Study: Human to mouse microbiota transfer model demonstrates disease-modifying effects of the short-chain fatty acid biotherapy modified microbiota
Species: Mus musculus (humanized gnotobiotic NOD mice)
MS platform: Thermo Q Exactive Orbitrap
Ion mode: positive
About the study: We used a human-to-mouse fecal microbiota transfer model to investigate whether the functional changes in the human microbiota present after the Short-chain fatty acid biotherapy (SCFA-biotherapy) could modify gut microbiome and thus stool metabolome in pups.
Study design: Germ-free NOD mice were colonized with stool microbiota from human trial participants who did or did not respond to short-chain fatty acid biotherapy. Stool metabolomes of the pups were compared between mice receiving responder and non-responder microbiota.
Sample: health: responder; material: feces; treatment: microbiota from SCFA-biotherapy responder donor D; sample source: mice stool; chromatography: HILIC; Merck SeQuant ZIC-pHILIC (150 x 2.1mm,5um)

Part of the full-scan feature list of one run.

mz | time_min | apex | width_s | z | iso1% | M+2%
280.1178 | 6.16 | 1.9e6 | 13 | - | - | -
282.1332 | 6.16 | 1.9e6 | 15 | - | - | -
326.1597 | 6.16 | 1.8e6 | 18 | - | - | -
246.0977 | 6.16 | 1.4e6 | 36 | - | - | -
253.1183 | 6.16 | 1.3e6 | 36 | - | - | -
201.0764 | 6.16 | 1.2e6 | 32 | - | - | -
203.0920 | 6.16 | 1.2e6 | 46 | - | - | -
213.0763 | 6.16 | 1.1e6 | 27 | - | - | -
283.1411 | 6.17 | 5.2e6 | 65 | - | - | -
270.0976 | 6.17 | 5.2e6 | 51 | - | - | -
254.1503 | 6.17 | 4.9e6 | 28 | - | - | -
171.1132 | 6.17 | 3.8e6 | 42 | - | - | -
352.1385 | 6.17 | 3.3e6 | 35 | - | - | -
397.1132 | 6.17 | 2.8e6 | 37 | - | - | -
271.0510 | 6.17 | 2.0e6 | 23 | - | - | -
240.0870 | 6.17 | 2.0e6 | 29 | - | - | -
228.1234 | 6.17 | 1.9e6 | 53 | - | - | -
182.0806 | 6.17 | 1.9e6 | 98 | - | - | -
100.0689 | 6.17 | 1.9e6 | 18 | - | - | -
271.1058 | 6.17 | 1.6e6 | 27 | - | - | -
227.1758 | 6.17 | 1.6e6 | 27 | - | - | -
312.1440 | 6.17 | 1.6e6 | 28 | - | - | -
282.0971 | 6.17 | 1.4e6 | 45 | - | - | -
132.1022 | 6.17 | 1.3e6 | 96 | - | - | -
487.2290 | 6.17 | 1.3e6 | 16 | - | - | -
101.0729 | 6.17 | 1.3e6 | 52 | - | - | -
302.1224 | 6.17 | 1.1e6 | 18 | - | - | -
239.1028 | 6.17 | 1.1e6 | 28 | - | - | -
229.1814 | 6.17 | 1.1e6 | 28 | - | - | -
273.0851 | 6.19 | 4.7e6 | 33 | 1 | 18 | -
272.1126 | 6.19 | 4.6e6 | 82 | - | - | -
266.1025 | 6.19 | 2.5e6 | 45 | - | - | -
473.2132 | 6.19 | 2.3e6 | 21 | - | - | -
230.1028 | 6.19 | 2.3e6 | 68 | - | - | -
170.0816 | 6.19 | 2.2e6 | 84 | - | - | -
190.0504 | 6.19 | 2.1e6 | 31 | - | - | -
298.1285 | 6.19 | 2.1e6 | 48 | - | - | -
202.1080 | 6.19 | 1.8e6 | 50 | - | - | -
199.0607 | 6.19 | 1.8e6 | 25 | - | - | -
228.0871 | 6.19 | 1.7e6 | 36 | - | - | -
326.1236 | 6.19 | 1.5e6 | 36 | - | - | -
309.1450 | 6.19 | 1.4e6 | 42 | - | - | -
338.1223 | 6.19 | 1.4e6 | 18 | - | - | -
250.1917 | 6.19 | 1.3e6 | 25 | - | - | -
204.1431 | 6.19 | 1.3e6 | 75 | - | - | -
243.0869 | 6.20 | 4.9e6 | 46 | - | - | -
312.1075 | 6.20 | 4.2e6 | 91 | - | - | -
254.1027 | 6.20 | 3.8e6 | 65 | - | - | -
263.1030 | 6.20 | 1.8e6 | 10 | - | - | -
269.1133 | 6.20 | 1.6e6 | 33 | - | - | -
227.1030 | 6.20 | 1.2e6 | 55 | - | - | -
368.1335 | 6.20 | 1.1e6 | 64 | - | - | -
312.1577 | 6.20 | 1.1e6 | 6 | - | - | -
110.0602 | 6.20 | 1.1e6 | 15 | - | - | -
224.1034 | 6.22 | 2.5e6 | 63 | - | - | -
564.1406 | 6.22 | 2.5e6 | 24 | - | - | -
214.1079 | 6.22 | 2.3e6 | 58 | - | - | -
216.1235 | 6.22 | 1.9e6 | 77 | - | - | -
165.0550 | 6.22 | 1.3e6 | 42 | - | - | -
176.0922 | 6.22 | 1.2e6 | 50 | - | - | -
194.0821 | 6.22 | 1.2e6 | 30 | - | - | -
324.1432 | 6.23 | 2.6e6 | 40 | - | - | -
334.1646 | 6.23 | 2.5e6 | 35 | - | - | -
235.0606 | 6.23 | 2.5e6 | 37 | - | - | -
192.0695 | 6.23 | 2.4e6 | 34 | - | - | -
251.1030 | 6.23 | 1.2e6 | 44 | - | - | -
158.0816 | 6.25 | 2.9e6 | 87 | - | - | -
130.0866 | 6.25 | 2.4e6 | 40 | - | - | -
128.0426 | 6.25 | 1.4e6 | 36 | - | - | -
192.0872 | 6.25 | 1.3e6 | 48 | - | - | -
217.0642 | 6.25 | 1.1e6 | 27 | - | - | -
370.1496 | 6.26 | 3.1e6 | 33 | 1 | 24 | -
338.1390 | 6.26 | 2.1e6 | 53 | - | - | -
218.1028 | 6.26 | 2.0e6 | 68 | - | - | -
271.0578 | 6.26 | 2.0e6 | 36 | - | - | -
310.1471 | 6.26 | 1.8e6 | 36 | - | - | -
140.0709 | 6.26 | 1.7e6 | 45 | - | - | -
248.1497 | 6.26 | 1.4e6 | 56 | - | - | -
351.1679 | 6.26 | 1.3e6 | 33 | - | - | -
236.0923 | 6.26 | 1.3e6 | 52 | - | - | -
144.0658 | 6.26 | 1.2e6 | 54 | - | - | -
226.1188 | 6.26 | 1.2e6 | 93 | - | - | -
290.1123 | 6.26 | 1.1e6 | 6 | - | - | -
286.1411 | 6.28 | 3.4e6 | 73 | - | - | -
225.0763 | 6.28 | 2.9e6 | 46 | 1 | 21 | -
151.0968 | 6.28 | 2.8e6 | 26 | - | - | -
271.1121 | 6.28 | 2.0e6 | 36 | - | - | -
338.1724 | 6.28 | 1.2e6 | 20 | - | - | -
207.0658 | 6.28 | 1.1e6 | 36 | - | - | -
309.0376 | 6.29 | 3.6e6 | 50 | - | - | -
188.0923 | 6.29 | 2.1e6 | 82 | - | - | -
127.0503 | 6.29 | 1.9e6 | 31 | - | - | -
288.1428 | 6.29 | 1.3e6 | 30 | - | - | -
180.0660 | 6.29 | 1.3e6 | 67 | - | - | -
281.0923 | 6.29 | 1.3e6 | 29 | - | - | -
276.1082 | 6.29 | 1.2e6 | 57 | - | - | -
328.1380 | 6.29 | 1.1e6 | 44 | - | - | -
254.0746 | 6.29 | 1.1e6 | 35 | - | - | -
266.1245 | 6.31 | 2.1e6 | 40 | - | - | -
100.0824 | 6.31 | 2.0e6 | 27 | - | - | -
169.0976 | 6.31 | 1.7e6 | 50 | - | - | -
153.0662 | 6.31 | 1.5e6 | 40 | - | - | -
186.0766 | 6.33 | 3.0e6 | 60 | - | - | -
216.0871 | 6.33 | 1.5e6 | 60 | - | - | -
100.0858 | 6.33 | 1.4e6 | 9 | - | - | -
322.1443 | 6.33 | 1.2e6 | 42 | - | - | -
100.0640 | 6.34 | 2.3e6 | 5 | - | - | -
271.0325 | 6.34 | 1.5e6 | 24 | - | - | -
234.0773 | 6.36 | 1.2e6 | 21 | - | - | -
311.1462 | 6.36 | 1.2e6 | 31 | - | - | -
124.0589 | 6.37 | 4.7e6 | 65 | - | - | -
142.0866 | 6.37 | 4.1e6 | 60 | - | - | -
199.1083 | 6.37 | 1.9e6 | 83 | - | - | -
200.1481 | 6.37 | 1.7e6 | 20 | - | - | -
168.1234 | 6.37 | 1.2e6 | 30 | - | - | -
156.0658 | 6.40 | 1.7e6 | 63 | - | - | -
197.0926 | 6.40 | 1.3e6 | 57 | - | - | -
408.1661 | 6.40 | 1.1e6 | 43 | - | - | -
168.1136 | 6.42 | 2.7e6 | 45 | - | - | -
100.0691 | 6.42 | 1.9e6 | 7 | - | - | -
155.0818 | 6.43 | 3.2e6 | 85 | - | - | -
100.0870 | 6.43 | 1.9e6 | 12 | - | - | -
154.0978 | 6.45 | 2.3e6 | 29 | - | - | -
295.0808 | 6.45 | 2.1e6 | 57 | - | - | -
334.0901 | 6.46 | 1.2e6 | 47 | - | - | -
283.1081 | 6.48 | 1.1e6 | 38 | - | - | -
134.0814 | 6.49 | 2.3e6 | 79 | - | - | -
218.0929 | 6.49 | 1.9e6 | 62 | - | - | -
100.0827 | 6.49 | 1.7e6 | 14 | - | - | -
100.0792 | 6.51 | 3.1e6 | 6 | - | - | -
192.1388 | 6.51 | 1.2e6 | 118 | - | - | -
212.1040 | 6.52 | 1.7e6 | 67 | - | - | -
274.1012 | 6.52 | 1.6e6 | 50 | - | - | -
162.0765 | 6.54 | 1.6e6 | 63 | - | - | -
128.0708 | 6.54 | 1.1e6 | 103 | - | - | -
161.1006 | 6.58 | 1.8e6 | 44 | - | - | -
100.0689 | 6.60 | 1.6e6 | 11 | - | - | -
100.0632 | 6.62 | 1.1e6 | 6 | - | - | -
100.0877 | 6.66 | 1.4e6 | 7 | - | - | -
100.0693 | 6.86 | 1.3e6 | 16 | - | - | -
118.0864 | 6.86 | 1.2e6 | 111 | - | - | -
128.9538 | 7.06 | 1.9e6 | 56 | - | - | -
452.3226 | 7.11 | 1.5e6 | 63 | - | - | -
100.0881 | 7.11 | 1.1e6 | 10 | - | - | -
276.1961 | 7.14 | 2.1e6 | 60 | - | - | -
116.0708 | 7.31 | 1.7e6 | 48 | - | - | -
258.1090 | 7.32 | 1.6e6 | 45 | 1 | 16 | -
144.9825 | 7.49 | 2.7e6 | 16 | - | - | -
146.9807 | 7.49 | 1.4e6 | 16 | - | - | -
462.2602 | 7.51 | 1.2e6 | 10 | 1 | 22 | -
651.3607 | 7.55 | 3.2e6 | 12 | 1 | 37 | -
149.0748 | 7.57 | 2.1e6 | 7 | - | - | -
281.0923 | 7.57 | 1.7e6 | 10 | - | - | -
303.1708 | 7.57 | 1.4e6 | 12 | - | - | -
274.1081 | 7.57 | 1.2e6 | 5 | - | - | -
424.3066 | 7.58 | 4.5e6 | 5 | 1 | 23 | -
279.1365 | 7.58 | 4.1e6 | 14 | - | - | -
245.1865 | 7.58 | 3.3e6 | 16 | - | - | -
225.0763 | 7.58 | 1.7e6 | 11 | - | - | -
291.1959 | 7.58 | 1.6e6 | 10 | - | - | -
348.1442 | 7.58 | 1.5e6 | 17 | - | - | -
563.1373 | 7.58 | 1.5e6 | 5 | - | - | -
501.2450 | 7.58 | 1.5e6 | 8 | - | - | -
428.2654 | 7.58 | 1.5e6 | 6 | - | - | -
391.2853 | 7.58 | 1.4e6 | 4 | - | - | -
457.3363 | 7.58 | 1.3e6 | 8 | - | - | -
367.2102 | 7.58 | 1.2e6 | 5 | - | - | -
362.2542 | 7.60 | 5.2e6 | 5 | - | - | -
253.0713 | 7.60 | 4.8e6 | 9 | - | - | -
696.3959 | 7.60 | 2.7e6 | 4 | - | - | -
309.2063 | 7.60 | 2.4e6 | 12 | - | - | -
235.0605 | 7.60 | 1.8e6 | 5 | - | - | -
623.2821 | 7.60 | 1.8e6 | 5 | - | - | -
425.2395 | 7.60 | 1.4e6 | 10 | - | - | -
327.2169 | 7.60 | 1.3e6 | 9 | - | - | -
524.3711 | 7.60 | 1.2e6 | 7 | - | - | -
568.3410 | 7.60 | 1.1e6 | 7 | - | - | -
630.2979 | 7.61 | 4.0e6 | 5 | 1 | 34 | -
243.0870 | 7.61 | 3.2e6 | 23 | - | - | -
701.4941 | 7.61 | 2.9e6 | 9 | 1 | 37 | -
522.3548 | 7.61 | 2.5e6 | 7 | - | - | -
351.1553 | 7.61 | 2.3e6 | 10 | - | - | -
453.8459 | 7.61 | 2.2e6 | 12 | - | - | -
246.1237 | 7.61 | 1.3e6 | 4 | - | - | -
325.0923 | 7.61 | 1.2e6 | 6 | - | - | -
439.1841 | 7.61 | 1.1e6 | 5 | - | - | -
369.1667 | 7.63 | 1.6e6 | 5 | - | - | -
386.1235 | 7.63 | 1.5e6 | 9 | - | - | -
350.1236 | 7.63 | 1.5e6 | 15 | - | - | -
299.1602 | 7.63 | 1.3e6 | 7 | - | - | -
355.1870 | 7.63 | 1.2e6 | 7 | - | - | -
336.1442 | 7.63 | 1.1e6 | 7 | - | - | -
352.1384 | 7.64 | 3.2e6 | 8 | - | - | -
520.3398 | 7.64 | 3.0e6 | 9 | 1 | 44 | -
219.0872 | 7.64 | 2.5e6 | 8 | - | - | -
323.1607 | 7.64 | 2.1e6 | 23 | - | - | -
326.1593 | 7.64 | 1.9e6 | 14 | - | - | -
362.1238 | 7.64 | 1.8e6 | 18 | - | - | -
409.1658 | 7.64 | 1.6e6 | 7 | - | - | -
482.3612 | 7.64 | 1.4e6 | 5 | - | - | -
